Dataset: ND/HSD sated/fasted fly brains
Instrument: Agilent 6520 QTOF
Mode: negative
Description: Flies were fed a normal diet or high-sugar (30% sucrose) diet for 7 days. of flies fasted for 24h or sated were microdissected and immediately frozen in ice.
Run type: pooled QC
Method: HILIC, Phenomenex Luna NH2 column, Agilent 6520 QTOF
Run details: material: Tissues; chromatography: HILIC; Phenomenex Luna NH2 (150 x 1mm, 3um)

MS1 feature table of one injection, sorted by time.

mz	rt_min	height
370.865	29.16	2.5e3
501.835	29.16	9.9e2
233.048	29.16	9.1e2
441.872	29.18	1.1e3
193.053	29.18	9.6e2
354.855	29.19	9.5e2
227.203	29.19	8.7e2
330.917	29.19	7.4e2
415.872	29.21	1.5e3
171.138	29.21	1.3e3
270.934	29.21	7.3e2
285.099	29.23	1.2e3
560.805	29.23	8.8e2
276.928	29.24	8.8e2
399.863	29.26	1.1e3
442.869	29.26	7.7e2
198.955	29.26	7.7e2
209.067	29.26	7.4e2
416.872	29.28	1.2e3
413.853	29.28	1.1e3
199.170	29.33	8.2e2
293.176	29.34	8.8e2
253.022	29.36	8.1e2
272.884	29.36	7.8e2
638.782	29.38	1.2e3
724.492	29.39	1.1e3
177.041	29.43	8.5e2
283.267	29.46	1.0e3
116.998	29.48	7.7e2
209.935	29.51	7.4e2
235.182	29.54	1.2e3
330.914	29.54	8.4e2
313.908	29.54	8.2e2
501.840	29.56	9.5e2
141.017	29.56	7.7e2
413.871	29.59	1.1e3
595.779	29.61	8.1e2
441.874	29.61	8.0e2
499.841	29.64	8.3e2
354.859	29.68	7.6e2
967.994	29.69	8.6e2
138.940	29.71	8.6e2
208.071	29.73	1.5e3
435.083	29.74	1.8e3
254.907	29.74	1.1e3
364.889	29.74	9.4e2
553.817	29.74	9.1e2
98.953	29.76	8.2e2
417.076	29.76	8.2e2
517.850	29.78	1.6e3
150.935	29.78	1.6e3
354.853	29.78	8.3e2
137.936	29.78	8.1e2
330.915	29.78	7.9e2
176.043	29.79	1.9e3
293.891	29.79	1.5e3
288.909	29.84	2.4e3
285.098	29.84	1.3e3
233.044	29.84	1.0e3
441.871	29.84	8.6e2
311.905	29.86	1.2e3
116.997	29.86	7.4e2
520.846	29.91	1.0e3
214.913	29.94	1.2e3
247.046	29.94	9.9e2
253.021	29.94	9.2e2
354.856	29.94	8.6e2
293.891	29.98	1.4e3
209.068	29.99	7.4e2
415.874	30.01	1.3e3
517.855	30.01	1.2e3
212.911	30.01	9.4e2
442.864	30.01	8.2e2
294.891	30.04	1.3e3
177.042	30.04	1.0e3
1015.981	30.04	9.1e2
196.906	30.06	1.1e3
499.840	30.06	7.9e2
198.956	30.06	7.9e2
356.994	30.08	1.0e3
724.484	30.09	8.8e2
490.804	30.09	7.9e2
227.202	30.11	9.9e2
212.916	30.11	8.8e2
339.898	30.11	7.6e2
233.924	30.14	2.4e3
235.181	30.14	1.2e3
173.078	30.14	7.9e2
254.905	30.14	7.7e2
208.069	30.16	1.7e3
259.921	30.16	1.3e3
358.878	30.16	1.1e3
380.904	30.16	1.1e3
199.170	30.16	9.4e2
120.040	30.16	8.4e2
274.881	30.18	2.0e3
285.048	30.18	1.3e3
138.938	30.19	8.8e2
490.800	30.19	8.3e2
186.973	30.23	1.3e3
710.473	30.23	1.1e3
253.021	30.23	7.8e2
287.911	30.24	9.5e2
176.931	30.29	9.2e2
710.466	30.31	1.1e3
691.976	30.36	1.1e3
120.037	30.36	1.1e3
114.926	30.39	1.0e3
198.953	30.39	7.5e2
98.952	30.43	8.4e2
209.933	30.43	7.4e2
194.936	30.46	1.6e3
254.903	30.46	8.3e2
285.044	30.48	9.3e2
196.902	30.48	8.8e2
177.039	30.49	9.0e2
517.851	30.51	1.2e3
710.472	30.53	1.0e3
983.996	30.54	1.2e3
199.169	30.54	7.8e2
253.020	30.56	8.5e2
691.980	30.56	8.1e2
455.835	30.58	1.1e3
358.881	30.61	8.7e2
233.048	30.61	8.5e2
1000.924	30.63	2.2e3
691.974	30.63	1.4e3
1042.038	30.63	9.3e2
612.784	30.64	7.9e2
177.043	30.69	8.4e2
227.201	30.69	7.6e2
270.881	30.71	1.8e3
196.904	30.71	9.2e2
380.909	30.71	8.5e2
165.021	30.73	1.1e3
150.939	30.73	9.1e2
294.894	30.74	7.6e2
176.931	30.74	7.3e2
339.896	30.76	7.4e2
194.939	30.78	1.8e3
285.045	30.78	1.1e3
285.097	30.79	1.3e3
501.839	30.81	7.4e2
490.805	30.83	7.9e2
580.814	30.84	7.7e2
417.076	30.84	7.3e2
283.264	30.86	1.5e3
260.921	30.86	8.6e2
176.929	30.86	8.4e2
214.914	30.89	1.4e3
594.775	30.89	1.2e3
399.861	30.89	7.7e2
253.020	30.91	9.8e2
165.020	30.91	8.6e2
138.939	30.91	7.5e2
233.924	30.93	2.3e3
270.881	30.93	1.9e3
285.100	30.93	1.5e3
150.935	30.93	1.3e3
435.083	30.93	1.3e3
152.931	30.93	9.8e2
156.948	30.94	2.0e3
312.906	30.94	1.7e3
380.906	30.94	9.8e2
265.148	30.98	1.3e3
358.878	30.99	1.2e3
141.018	30.99	7.4e2
330.918	31.04	7.9e2
254.903	31.04	7.3e2
330.912	31.06	8.5e2
138.937	31.06	8.4e2
285.095	31.08	1.3e3
430.835	31.08	9.4e2
196.908	31.08	7.6e2
212.911	31.11	7.8e2
354.858	31.14	9.1e2
98.952	31.14	8.5e2
413.875	31.14	8.4e2
173.078	31.14	7.9e2
214.912	31.18	1.1e3
212.915	31.18	8.1e2
174.058	31.18	7.7e2
260.920	31.18	7.5e2
533.812	31.21	1.2e3
983.995	31.21	1.1e3
364.889	31.21	8.2e2
196.902	31.23	7.3e2
227.201	31.26	1.0e3
354.853	31.26	9.0e2
416.867	31.26	7.6e2
137.935	31.29	9.7e2
196.907	31.29	7.9e2
312.906	31.32	1.7e3
176.931	31.32	8.1e2
330.915	31.32	7.4e2
165.020	31.34	9.6e2
399.863	31.34	8.4e2
233.045	31.37	1.3e3
259.922	31.39	9.6e2
416.873	31.39	8.5e2
435.084	31.42	1.6e3
500.838	31.42	1.2e3
138.939	31.42	8.1e2
177.041	31.44	1.1e3
358.877	31.44	8.1e2
417.076	31.46	1.1e3
723.486	31.46	9.1e2
314.904	31.46	8.5e2
171.138	31.47	1.5e3
380.903	31.49	9.9e2
434.970	31.49	7.8e2
310.901	31.52	2.3e3
176.932	31.54	8.8e2
594.783	31.56	7.5e2
212.917	31.56	7.3e2
194.938	31.57	2.1e3
196.904	31.57	8.5e2
120.040	31.59	9.0e2
501.837	31.59	7.6e2
214.914	31.61	1.0e3
235.181	31.62	1.1e3
134.973	31.66	7.5e2
114.926	31.67	1.1e3
1031.982	31.67	8.0e2
594.774	31.69	7.5e2
254.907	31.69	7.4e2
458.825	31.71	7.9e2
177.040	31.74	1.0e3
287.910	31.74	8.1e2
517.844	31.74	7.7e2
138.937	31.76	8.0e2
364.889	31.77	9.0e2
430.836	31.77	7.4e2
272.880	31.77	7.4e2
439.874	31.81	8.5e2
594.775	31.82	8.4e2
656.793	31.82	7.2e2
997.014	31.84	1.3e3
293.891	31.86	1.1e3
120.040	31.91	9.6e2
285.099	31.92	1.5e3
285.049	31.94	1.3e3
358.880	31.96	9.2e2
287.911	31.96	8.6e2
330.918	31.97	7.3e2
352.858	31.99	1.6e3
257.925	31.99	1.2e3
1030.011	31.99	9.2e2
254.907	31.99	7.5e2
997.022	32.02	1.1e3
196.907	32.04	8.0e2
259.921	32.06	1.0e3
121.030	32.07	1.3e3
318.888	32.09	1.0e3
517.851	32.09	1.0e3
253.024	32.14	8.8e2
430.835	32.14	8.3e2
374.854	32.14	7.8e2
233.045	32.16	1.1e3
435.085	32.19	1.6e3
196.904	32.19	7.7e2
414.872	32.22	2.1e3
285.098	32.22	1.4e3
535.804	32.22	1.2e3
227.201	32.22	9.3e2
152.931	32.22	8.7e2
208.070	32.24	1.9e3
285.046	32.24	1.3e3
293.889	32.26	1.0e3
98.952	32.26	8.4e2
477.840	32.26	7.3e2
274.882	32.27	1.0e3
254.903	32.27	7.8e2
209.068	32.29	8.8e2
176.929	32.31	8.5e2
457.829	32.32	1.2e3
253.019	32.32	8.6e2
294.891	32.32	8.5e2
177.041	32.34	1.0e3
265.148	32.34	8.5e2
134.973	32.34	7.8e2
330.911	32.36	8.3e2
253.022	32.37	8.7e2
121.030	32.41	1.3e3
193.054	32.41	1.2e3
285.048	32.42	1.7e3
352.854	32.42	1.6e3
414.873	32.44	2.3e3
519.849	32.44	8.9e2
120.037	32.46	9.6e2
354.856	32.46	7.3e2
535.809	32.47	1.2e3
247.050	32.47	1.2e3
285.098	32.49	1.4e3
132.935	32.49	1.3e3
536.805	32.51	1.1e3
314.903	32.51	8.4e2
352.857	32.52	1.5e3
209.933	32.52	7.4e2
440.874	32.54	1.3e3
274.882	32.56	1.3e3
364.890	32.59	7.7e2
192.903	32.62	1.7e3
457.831	32.66	1.1e3
214.913	32.66	1.0e3
318.887	32.69	1.2e3
274.880	32.71	1.3e3
380.903	32.71	8.7e2
533.813	32.71	7.8e2
967.995	32.72	1.2e3
691.973	32.76	9.5e2
265.148	32.77	9.0e2
176.932	32.77	8.5e2
435.080	32.79	8.1e2
519.842	32.81	7.2e2
358.878	32.82	9.7e2
212.912	32.82	7.9e2
254.906	32.82	7.3e2
233.923	32.86	1.7e3
138.938	32.87	9.1e2
723.480	32.89	1.0e3
311.907	32.89	9.7e2
435.086	32.89	7.8e2
455.832	32.91	7.6e2
312.908	32.92	1.4e3
536.807	32.92	9.6e2
152.932	32.92	7.8e2
257.923	32.99	1.0e3
691.977	33.02	1.3e3
440.871	33.02	1.1e3
455.836	33.04	7.2e2
358.878	33.06	7.8e2
312.904	33.07	1.2e3
552.817	33.07	9.3e2
434.970	33.07	7.3e2
274.883	33.09	9.0e2
1031.978	33.14	8.4e2
199.172	33.22	8.8e2
364.889	33.26	7.6e2
533.807	33.26	7.3e2
356.994	33.27	1.1e3
458.830	33.27	8.7e2
121.031	33.31	9.1e2
177.043	33.31	7.3e2
710.478	33.34	7.4e2
259.918	33.36	7.6e2
318.891	33.37	9.3e2
176.929	33.37	8.0e2
193.052	33.39	1.2e3
257.926	33.42	9.5e2
199.168	33.42	7.9e2
253.021	33.42	7.8e2
196.901	33.46	7.7e2
710.978	33.46	7.4e2
177.040	33.51	1.0e3
186.973	33.51	7.5e2
983.996	33.52	1.1e3
533.813	33.52	7.5e2
318.886	33.56	8.6e2
412.824	33.57	1.8e3
710.471	33.59	9.1e2
150.934	33.62	1.3e3
177.039	33.64	1.0e3
723.982	33.64	9.1e2
209.067	33.66	9.9e2
287.911	33.67	7.8e2
270.879	33.69	1.4e3
214.912	33.69	1.1e3
152.931	33.69	9.3e2
98.954	33.69	9.1e2
209.934	33.69	7.7e2
435.083	33.71	1.3e3
285.046	33.71	1.3e3
233.045	33.71	1.2e3
691.972	33.71	7.7e2
374.852	33.71	7.4e2
294.888	33.72	9.4e2
417.073	33.72	8.5e2
364.890	33.74	7.8e2
247.050	33.76	1.2e3
208.070	33.77	2.0e3
235.181	33.77	8.7e2
318.890	33.77	8.7e2
370.868	33.79	1.3e3
192.903	33.81	1.3e3
247.046	33.82	1.2e3
227.202	33.82	7.6e2
257.925	33.86	1.0e3
356.996	33.87	9.2e2
199.170	33.87	9.1e2
260.918	33.92	7.9e2
193.056	33.94	8.7e2
270.881	33.97	1.9e3
210.927	34.01	2.7e3
254.905	34.01	9.0e2
233.047	34.02	1.2e3
233.046	34.11	1.3e3
120.039	34.11	1.2e3
209.070	34.11	8.1e2
196.902	34.11	7.6e2
